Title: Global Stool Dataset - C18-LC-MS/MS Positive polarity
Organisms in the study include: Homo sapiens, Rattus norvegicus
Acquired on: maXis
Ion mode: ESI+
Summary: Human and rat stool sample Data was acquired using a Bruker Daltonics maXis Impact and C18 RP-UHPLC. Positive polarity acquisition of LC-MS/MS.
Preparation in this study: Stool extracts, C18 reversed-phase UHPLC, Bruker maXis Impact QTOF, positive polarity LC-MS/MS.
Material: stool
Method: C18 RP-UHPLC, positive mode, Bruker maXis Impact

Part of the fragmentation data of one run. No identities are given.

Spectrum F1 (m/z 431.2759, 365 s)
>15%: 431.2750 / 144.0444 / 166.0860 / 148.0751 / 309.1209 / 393.2179 / 293.2083 / 228.1003 / 414.2360 / 151.1091 / 295.2249 / 277.2168. <15%: 355.2667 / 146.0274.

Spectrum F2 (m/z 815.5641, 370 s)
>15%: 371.2570 / 355.2624 / 389.2682 / 373.2733 / 353.2469 / 407.2786 / 356.2658 / 390.2691 / 372.2599. <15%: 408.2832 / 374.2774 / 354.2500 / 335.2363 / 337.2509.

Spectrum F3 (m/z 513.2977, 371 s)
>15%: 513.3017 / 333.2031 / 180.1032 / 130.0854 / 105.0709 / 189.1622 / 203.1783 / 144.1008 / 119.0865 / 433.1885 / 329.0699 / 456.3026 / 147.1169 / 131.0869.

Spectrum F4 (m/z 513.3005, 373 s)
>15%: 513.3008 / 329.0696 / 144.1014 / 210.1490 / 121.0991 / 143.0876 / 180.1040 / 166.0915 / 170.0634 / 158.0585 / 159.1140 / 431.2803 / 109.1050 / 137.0601.

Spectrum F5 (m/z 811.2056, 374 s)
>15%: 106.0297 / 811.2052 / 229.0618. <15%: 124.0404 / 688.1738 / 460.1178 / 107.0321 / 337.0831 / 442.1078 / 565.1418 / 461.1200.

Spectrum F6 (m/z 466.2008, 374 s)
>15%: 466.2007 / 407.1790 / 304.1217 / 393.1678 / 297.1281 / 406.1777 / 391.1579 / 267.1153 / 355.2673 / 163.0857 / 227.1159 / 451.1757 / 420.1936 / 140.0179.

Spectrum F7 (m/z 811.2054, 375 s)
>15%: 106.0295 / 811.2048 / 229.0617. <15%: 688.1688 / 460.1152 / 124.0402 / 107.0330.

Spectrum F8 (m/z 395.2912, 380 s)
>15%: 359.2769 / 151.0752 / 245.1873 / 360.2578 / 157.1019 / 227.1808 / 330.2416 / 147.0826 / 175.0746 / 105.0696 / 243.1780 / 199.1122 / 236.1193 / 148.0865.

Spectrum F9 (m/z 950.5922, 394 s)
>15%: 490.2916 / 508.3024 / 491.2947 / 544.3234 / 337.2502 / 526.3124. <15%: 509.3050 / 545.3265 / 527.3150 / 319.2383 / 338.2535 / 492.2964.

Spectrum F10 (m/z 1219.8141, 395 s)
>15%: 389.2655 / 353.2446 / 371.2552 / 390.2689 / 354.2476 / 813.5438 / 335.2344. <15%: 372.2581 / 814.5488 / 407.2751 / 271.1667 / 373.2672 / 355.2559 / 795.5333.

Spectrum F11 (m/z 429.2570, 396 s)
>15%: 429.2559 / 353.2436. <15%: 391.1626 / 230.1179 / 427.2094 / 409.1730 / 184.1145 / 288.1215 / 354.2458 / 410.1881 / 242.1176 / 133.0996 / 227.1445 / 310.2310.

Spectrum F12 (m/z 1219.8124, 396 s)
>15%: 389.2648 / 353.2442 / 371.2547 / 813.5419 / 390.2685 / 354.2477. <15%: 335.2343 / 407.2755 / 372.2573 / 814.5474 / 271.1662 / 373.2671 / 355.2568 / 795.5323.

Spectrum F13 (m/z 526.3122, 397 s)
>15%: 118.0850 / 466.1824 / 429.2548 / 473.3049 / 213.1615 / 171.1190 / 467.1902 / 463.2296 / 215.1860 / 180.0989 / 255.2101 / 290.1359 / 427.2615 / 147.1136.

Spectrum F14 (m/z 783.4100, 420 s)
>15%: 783.4107. <15%: 133.0859 / 144.0759 / 177.1120 / 146.0919 / 289.1528 / 102.0678 / 124.0819 / 221.1357 / 155.0953 / 287.1422 / 265.1603 / 129.0546 / 451.1035.

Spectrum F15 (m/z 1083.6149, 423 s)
>15%: 524.3000 / 542.3113 / 506.2895 / 525.3029 / 335.2364 / 543.3143 / 488.2788 / 353.2464. <15%: 507.2922 / 489.2818 / 336.2406 / 546.1125 / 371.2570 / 526.3056.

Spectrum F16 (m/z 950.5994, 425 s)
>15%: 524.3009 / 542.3112 / 506.2902 / 525.3038 / 335.2372 / 543.3140 / 488.2791 / 353.2473. <15%: 507.2927 / 336.2401 / 489.2823 / 526.3063 / 371.2578 / 354.2505.

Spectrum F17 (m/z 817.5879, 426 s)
>15%: 355.2669 / 373.2764 / 356.2677 / 374.2777. <15%: 337.2528 / 357.2698 / 245.1534 / 375.2798 / 319.2416 / 391.2842 / 355.8820.

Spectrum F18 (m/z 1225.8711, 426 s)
>15%: 373.2751 / 355.2644 / 374.2773 / 817.5830 / 356.2668. <15%: 818.5853 / 391.2841 / 799.5719.

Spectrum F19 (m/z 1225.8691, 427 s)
>15%: 373.2740 / 355.2635 / 374.2770 / 817.5812 / 356.2664. <15%: 818.5845 / 391.2839 / 799.5702.

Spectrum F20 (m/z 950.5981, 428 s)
>15%: 524.2995 / 542.3110 / 506.2885 / 525.3025 / 335.2358 / 543.3135 / 488.2784 / 353.2467 / 507.2928. <15%: 546.1129 / 336.2394 / 489.2820 / 526.3043 / 371.2567.

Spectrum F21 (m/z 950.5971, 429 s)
>15%: 524.3003 / 542.3103 / 506.2890 / 525.3045 / 335.2354 / 488.2787 / 543.3123 / 353.2460 / 507.2909 / 546.1121. <15%: 132.1015 / 490.2914 / 371.2564 / 544.3195.

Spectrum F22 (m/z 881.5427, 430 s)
>15%: 355.2623 / 373.2724 / 357.2771 / 356.2654 / 374.2773. <15%: 358.2816 / 339.2655 / 337.2515 / 391.2841.

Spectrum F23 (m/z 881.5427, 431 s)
>15%: 355.2625 / 373.2722 / 357.2767 / 356.2657 / 374.2758. <15%: 358.2805 / 337.2516 / 339.2660.

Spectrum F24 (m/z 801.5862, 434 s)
>15%: 355.2627 / 431.2756 / 373.2729 / 356.2661. <15%: 432.2794 / 374.2757 / 337.2520 / 357.2722.

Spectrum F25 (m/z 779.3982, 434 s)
>15%: 355.2630 / 203.0701 / 135.0440 / 233.0802 / 185.0592 / 173.0596 / 353.1019 / 373.2726 / 356.2655 / 215.0686 / 335.0916 / 323.0897. <15%: 151.0386 / 374.2764.

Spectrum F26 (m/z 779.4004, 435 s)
>15%: 355.2629 / 135.0443 / 203.0700 / 233.0804 / 185.0597 / 173.0597 / 373.2730 / 353.1017 / 356.2666 / 335.0907 / 323.0912 / 151.0387. <15%: 215.0707 / 204.0726.

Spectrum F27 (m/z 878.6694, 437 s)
>15%: 355.2621 / 399.3250 / 417.3353 / 373.2723 / 381.3134 / 470.3820 / 357.2775 / 382.3173 / 400.3265 / 418.3389 / 471.3879. <15%: 356.2659 / 363.3042 / 475.3392.

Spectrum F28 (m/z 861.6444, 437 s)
>15%: 399.3260 / 381.3150 / 355.2615 / 417.3342 / 373.2737 / 382.3158 / 400.3303 / 343.2593 / 418.3384 / 357.2765 / 414.3050. <15%: 325.2536 / 374.2785 / 363.3008.

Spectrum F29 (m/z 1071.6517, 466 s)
>15%: 490.2940 / 508.3055 / 544.3265 / 526.3158 / 491.2973 / 546.1138 / 337.2522 / 509.3058 / 545.3301. <15%: 527.3166 / 492.3049 / 319.2405 / 338.2560 / 528.3243.

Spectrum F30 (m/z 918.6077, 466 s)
>15%: 492.3098 / 528.3310 / 493.3116 / 510.3212 / 339.2677. <15%: 529.3334 / 511.3237 / 494.3156 / 177.0551 / 340.2701 / 236.0906 / 321.2582 / 305.1017 / 201.1667.

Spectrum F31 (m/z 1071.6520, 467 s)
>15%: 490.2940 / 508.3040 / 544.3255 / 526.3142 / 491.2975 / 546.1141 / 337.2508 / 509.3067 / 492.3059. <15%: 527.3196 / 545.3308 / 338.2547 / 510.3136 / 528.3267.

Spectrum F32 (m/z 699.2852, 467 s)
>15%: 699.2817 / 563.2659 / 562.2533. <15%: 333.1785 / 582.2718 / 564.2608 / 491.3073 / 301.1511 / 137.0271 / 154.0525 / 308.1231 / 490.2917 / 489.3053 / 355.2623.

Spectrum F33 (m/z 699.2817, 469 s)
>15%: 699.2866 / 563.2613 / 564.2720 / 562.2605. <15%: 446.7230 / 567.3143 / 339.2778 / 144.0771 / 583.2674 / 198.0530 / 373.1622 / 437.1249 / 519.1878 / 410.1145.

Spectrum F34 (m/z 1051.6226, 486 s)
>15%: 508.3038 / 526.3151 / 492.3107 / 509.3079 / 510.3180 / 527.3187 / 490.2941 / 528.3284. <15%: 493.3129 / 511.3231 / 491.2965 / 337.2530 / 355.2618 / 339.2692.

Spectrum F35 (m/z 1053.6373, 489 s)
>15%: 492.3098 / 508.3053 / 526.3160 / 510.3202 / 493.3139 / 528.3301 / 339.2650. <15%: 527.3216 / 509.3069 / 511.3267 / 490.2955 / 529.3369 / 340.2685 / 494.3123.

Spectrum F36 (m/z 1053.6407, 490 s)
>15%: 492.3090 / 510.3192 / 493.3122 / 528.3300 / 339.2685. <15%: 508.3052 / 526.3138 / 511.3232 / 529.3338 / 494.3139.

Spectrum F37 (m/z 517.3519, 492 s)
>15%: 517.3495 / 449.2523 / 431.2480 / 515.3284 / 487.3744 / 515.3699. <15%: 450.2562 / 149.1359 / 277.1761 / 395.2272 / 184.0677 / 413.2302 / 357.2764 / 191.0787.

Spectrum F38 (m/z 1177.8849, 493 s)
>15%: 357.2786 / 358.2815. <15%: 375.2893.

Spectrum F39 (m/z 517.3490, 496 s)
>15%: 517.3501 / 431.2457 / 515.3646. <15%: 449.2535 / 450.2526 / 395.2226 / 499.3684 / 463.2856 / 203.1414 / 308.1409 / 262.1471 / 268.2227 / 337.2002 / 514.2821.

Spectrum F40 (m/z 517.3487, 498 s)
>15%: 517.3505 / 124.0383 / 449.2574 / 431.2473. <15%: 415.2801 / 432.2500 / 515.3366 / 515.3457 / 450.2591 / 395.2273 / 175.1470 / 467.2723 / 468.2692 / 416.2860.

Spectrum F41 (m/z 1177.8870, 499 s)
>15%: 357.2796 / 358.2822 / 375.2891. <15%: 785.5922 / 339.2679 / 786.5952.

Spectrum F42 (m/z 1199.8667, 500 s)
>15%: 415.2824 / 416.2849 / 807.5739. <15%: 433.2919 / 808.5782.

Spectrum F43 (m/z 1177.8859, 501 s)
>15%: 357.2793 / 358.2821. <15%: 375.2892 / 785.5913 / 339.2684 / 376.2917 / 786.5954.

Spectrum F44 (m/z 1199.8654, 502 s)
>15%: 415.2816 / 416.2850. <15%: 807.5735 / 433.2925 / 808.5755.

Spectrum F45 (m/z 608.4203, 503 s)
>15%: 357.2789 / 492.3099 / 431.2445 / 449.2552 / 467.2693 / 339.2670 / 215.1820 / 147.1139 / 493.3104 / 358.2807. <15%: 432.2478 / 321.2554 / 161.1319 / 450.2609.

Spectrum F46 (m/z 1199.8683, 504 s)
>15%: 415.2817 / 416.2850 / 807.5739. <15%: 433.2913 / 808.5751.

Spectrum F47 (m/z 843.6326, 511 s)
>15%: 397.3083 / 415.3191 / 416.3224 / 398.3123 / 357.2773. <15%: 358.2831 / 399.3191 / 413.3015 / 492.3084 / 417.3256.

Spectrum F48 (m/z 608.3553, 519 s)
>15%: 608.3546 / 492.3107 / 584.2852 / 339.2667 / 590.3422 / 566.2796 / 321.2563 / 344.1881 / 215.1828 / 229.1590 / 227.1853 / 161.1349 / 330.1686 / 494.3226.

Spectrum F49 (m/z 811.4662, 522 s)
>15%: 492.3090 / 493.3145 / 339.2655 / 584.2867 / 510.3206 / 511.3210. <15%: 494.3159 / 566.2783 / 520.2878 / 215.1794 / 528.3351 / 154.0510 / 382.1982 / 340.2722.

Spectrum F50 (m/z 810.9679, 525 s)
>15%: 492.3106 / 493.3126. <15%: 339.2678 / 510.3213 / 566.2814 / 584.2914 / 585.2944 / 511.3153 / 321.2577 / 550.3091 / 161.1308 / 494.3134 / 548.3019 / 386.2346.

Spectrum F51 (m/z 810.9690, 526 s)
>15%: 492.3102 / 493.3170 / 339.2681 / 321.2571 / 566.2736 / 584.2904 / 511.3185. <15%: 510.3213 / 494.3180 / 529.3401 / 510.3733 / 236.0924 / 547.3153 / 529.7962.

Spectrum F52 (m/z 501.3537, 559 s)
>15%: 501.3546 / 499.3738. <15%: 499.3060 / 355.1478 / 359.6684 / 289.1372 / 109.1049 / 173.0985 / 446.4626 / 446.2247 / 219.1236 / 253.0392 / 253.9760 / 413.2650.

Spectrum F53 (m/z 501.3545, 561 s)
>15%: 501.3546. <15%: 499.3763 / 415.3147 / 141.0960 / 205.1534 / 197.1366 / 203.0268 / 266.0349 / 267.2047 / 300.1643 / 410.8314 / 137.0663 / 278.1838 / 360.2643.

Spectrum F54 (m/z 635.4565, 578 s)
>15%: 355.2154 / 337.2055 / 338.2075 / 356.2204. <15%: 225.0792 / 319.1937 / 243.0890 / 373.2223 / 635.4531 / 357.2202.

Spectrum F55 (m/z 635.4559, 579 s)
>15%: 355.2152 / 337.2055 / 356.2191 / 338.2087. <15%: 243.0903 / 319.1931 / 635.4535 / 261.1020 / 339.1992 / 357.2224 / 373.2233.

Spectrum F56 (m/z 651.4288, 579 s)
>15%: 353.1777 / 335.1668 / 354.1805 / 336.1692. <15%: 355.1785 / 352.2456 / 333.1666 / 351.1786 / 259.0654 / 371.1908 / 321.2340 / 357.1762.

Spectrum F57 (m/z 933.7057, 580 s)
>15%: 355.2148 / 635.4547 / 337.2035 / 356.2194 / 636.4601. <15%: 373.2255 / 637.4598 / 338.2112.

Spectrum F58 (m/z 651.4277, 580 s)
>15%: 353.1763 / 335.1656 / 355.1778 / 352.2461 / 336.1698 / 354.1801. <15%: 333.1689 / 321.2365 / 351.2893 / 352.1826 / 259.0649 / 351.1773 / 353.2429 / 337.1784.

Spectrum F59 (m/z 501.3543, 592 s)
>15%: 501.3544 / 499.3403 / 435.1407. <15%: 336.0854 / 204.8065 / 257.1459 / 176.1164 / 193.9733 / 457.2325 / 125.0367 / 180.0261 / 192.0458 / 240.2075 / 355.2002.

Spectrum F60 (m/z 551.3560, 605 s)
>15%: 551.3537. <15%: 357.2749 / 448.0095 / 129.0786 / 200.1052 / 520.5766 / 181.0142 / 299.2352 / 253.1879 / 377.8515 / 533.0956 / 185.0804 / 280.0135 / 289.0054.

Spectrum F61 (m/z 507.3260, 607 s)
>15%: 507.3276. <15%: 257.1951 / 188.1541 / 235.0923 / 364.1911 / 461.2664 / 152.0312 / 422.2273 / 492.3128 / 427.0187 / 504.3554 / 103.0518 / 442.1637 / 292.0342.

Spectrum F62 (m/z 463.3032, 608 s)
>15%: 463.3028 / 165.0915. <15%: 337.2746 / 215.0852 / 119.9094 / 423.3344 / 122.0695 / 163.1156 / 169.1101 / 149.0219 / 186.1095 / 415.1943 / 142.0658 / 357.2000.

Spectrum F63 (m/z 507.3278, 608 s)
>15%: 507.3267 / 339.2226. <15%: 185.1292 / 254.8544 / 313.7314 / 463.2583 / 234.1101 / 130.0629 / 115.9036 / 172.9992 / 311.1385 / 363.1262 / 375.9840 / 86.0340.

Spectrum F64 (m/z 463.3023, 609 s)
>15%: 463.3013 / 401.1634. <15%: 156.0748 / 106.0251 / 359.0884 / 326.1787 / 378.2808 / 186.0857 / 375.1520 / 126.0680 / 361.1895 / 245.0812 / 445.0822 / 136.0746.

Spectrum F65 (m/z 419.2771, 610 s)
>15%: 419.2768. <15%: 339.2169 / 111.0465 / 152.9690 / 137.0921 / 217.0836 / 146.9955 / 123.0686 / 295.1918 / 136.0143 / 195.1685 / 284.1433 / 403.7554 / 279.0602.

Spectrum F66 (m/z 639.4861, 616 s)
>15%: 357.2308 / 339.2198 / 321.2086 / 375.2419 / 340.2231 / 639.4893 / 358.2330. <15%: 323.2549 / 376.2463 / 322.2107 / 359.2356 / 337.2216 / 343.2177 / 341.2228.

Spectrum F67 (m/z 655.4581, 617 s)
>15%: 355.1919 / 337.1819 / 356.1943 / 338.1848. <15%: 357.1940 / 353.1930 / 373.2031 / 655.4602 / 336.1791 / 354.1943 / 339.1834 / 299.1133 / 335.1699.

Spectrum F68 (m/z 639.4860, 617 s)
>15%: 357.2303 / 339.2203 / 375.2412 / 639.4857 / 358.2330 / 321.2099 / 340.2239. <15%: 376.2425 / 323.2488 / 322.2211 / 361.2273 / 346.2714 / 341.2187 / 359.2321.

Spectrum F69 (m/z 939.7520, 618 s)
>15%: 639.4866 / 640.4892 / 357.2310 / 339.2207. <15%: 375.2414 / 641.4907 / 358.2348 / 340.2226.

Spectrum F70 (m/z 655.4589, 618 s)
>15%: 355.1920 / 337.1814 / 356.1947. <15%: 338.1842 / 335.1729 / 353.1796 / 357.1935 / 339.1842 / 655.4626 / 299.1160 / 336.1860 / 271.0809 / 373.1986.

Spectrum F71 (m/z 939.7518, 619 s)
>15%: 639.4854 / 640.4893 / 357.2300 / 339.2192 / 375.2413. <15%: 641.4905 / 358.2332 / 340.2225.

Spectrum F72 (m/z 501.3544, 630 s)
>15%: 501.3530 / 441.3240. <15%: 403.6791 / 347.1841 / 351.1584 / 412.1538 / 499.2748 / 360.2416 / 157.0098 / 271.1048 / 287.2307 / 357.2523 / 209.0296 / 219.0089.

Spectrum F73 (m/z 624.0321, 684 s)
>15%: 622.0287. <15%: 540.0056 / 477.9910 / 558.0136 / 393.9677.

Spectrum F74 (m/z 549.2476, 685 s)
>15%: 549.2472 / 521.2546 / 510.0940 / 522.2573. <15%: 433.2046 / 493.2634 / 528.1080 / 421.2391 / 511.0910 / 546.2051 / 382.2036 / 493.0841 / 429.8459 / 420.2314.

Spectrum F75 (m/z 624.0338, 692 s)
>15%: 622.0289 / 540.0046. <15%: 477.9851 / 393.9734 / 455.9873.

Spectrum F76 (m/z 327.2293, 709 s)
>15%: 327.2289 / 120.0836. <15%: 325.2094 / 95.0901 / 121.0986 / 150.1402 / 293.1190 / 279.0034 / 241.1235 / 140.0708 / 135.1170 / 138.9814 / 171.0102 / 185.0129.

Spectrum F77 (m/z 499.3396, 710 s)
>15%: 499.3386 / 217.0865 / 481.3271 / 185.0994 / 440.8359. <15%: 247.2080 / 326.2663 / 229.1308 / 209.0613 / 343.2290 / 425.8369 / 162.1447 / 336.1694 / 441.0738.

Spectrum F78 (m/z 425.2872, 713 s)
>15%: 425.2870. <15%: 170.9992 / 355.2022 / 270.0327 / 137.0061 / 324.3327 / 159.1393 / 153.0182 / 175.0022 / 243.2178 / 309.1818 / 241.0187 / 349.2431 / 175.1077.

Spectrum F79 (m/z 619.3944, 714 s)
>15%: 540.0067 / 477.9913 / 475.9926 / 455.9859 / 415.9711 / 393.9717 / 413.2667 / 558.0173 / 413.9768 / 331.9531 / 414.2647. <15%: 287.9456 / 351.9554 / 373.9649.

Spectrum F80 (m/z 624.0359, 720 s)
>15%: 622.0294. <15%: 540.0062 / 477.9893 / 393.9696 / 558.0153 / 475.9937.

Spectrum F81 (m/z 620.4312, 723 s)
>15%: 540.0069 / 477.9906 / 414.2978 / 393.9703 / 475.9943 / 541.0115 / 215.1774 / 455.9869 / 201.1643. <15%: 558.0174 / 413.9771 / 189.1683 / 289.9420 / 457.9881.

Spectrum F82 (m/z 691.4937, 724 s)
>15%: 691.4936. <15%: 601.8562 / 487.3904 / 343.1443 / 584.2224 / 231.9345 / 325.2137 / 327.2530 / 392.9330 / 199.1793 / 226.9396 / 308.8881 / 155.0955 / 409.2538.

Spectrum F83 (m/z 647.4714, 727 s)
>15%: 647.4715. <15%: 645.2960 / 191.0886 / 580.5148 / 535.3521 / 143.1102 / 457.0971 / 560.0003 / 277.0779 / 337.2018 / 238.8266 / 207.1489 / 238.0807 / 258.1431.

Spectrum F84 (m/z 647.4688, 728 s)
>15%: 647.4686. <15%: 327.2281 / 388.7561 / 524.1556 / 384.9404 / 537.1888 / 188.1136 / 267.1563 / 327.0339 / 133.0863 / 180.9717 / 347.2846 / 339.2197 / 393.2131.

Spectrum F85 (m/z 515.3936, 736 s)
>15%: 515.3941 / 160.0357. <15%: 354.1151 / 393.0397 / 513.8192 / 186.0066 / 363.2932 / 186.0256 / 278.7948 / 458.0623 / 272.0388 / 361.1935 / 391.2212 / 418.0794.

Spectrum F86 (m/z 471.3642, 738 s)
>15%: 471.3634 / 187.0398. <15%: 140.0659 / 72.9416 / 296.1147 / 390.1680 / 196.0164 / 223.0874 / 153.1264 / 302.1688 / 139.0799 / 327.2278 / 409.1373 / 146.0619.

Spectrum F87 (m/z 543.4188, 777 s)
>15%: 543.4200 / 510.0852 / 528.1096 / 134.0190 / 511.1031 / 490.2970. <15%: 121.0638 / 424.4563 / 338.2509 / 183.1207 / 361.9081 / 213.1600 / 293.9436 / 492.0825.

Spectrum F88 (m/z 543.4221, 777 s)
>15%: 543.4221 / 510.0893 / 236.0867 / 492.0841. <15%: 528.1099 / 529.1040 / 337.2502 / 332.2527 / 194.1178 / 329.2450 / 314.8279 / 209.1278 / 349.0987 / 327.2283.

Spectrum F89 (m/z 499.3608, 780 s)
>15%: 499.3588 / 315.0536 / 184.8861 / 356.0331 / 341.0272 / 423.9323 / 100.0733 / 129.1488 / 153.0036 / 286.9618 / 357.0014 / 496.2514. <15%: 383.0592 / 118.0817.

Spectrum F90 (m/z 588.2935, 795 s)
>15%: 301.1535 / 302.1577 / 288.1453. <15%: 299.1385 / 273.1208 / 588.2936.

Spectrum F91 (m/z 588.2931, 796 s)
>15%: 301.1544 / 288.1458 / 302.1595 / 299.1378. <15%: 289.1509 / 588.2902 / 273.1569.
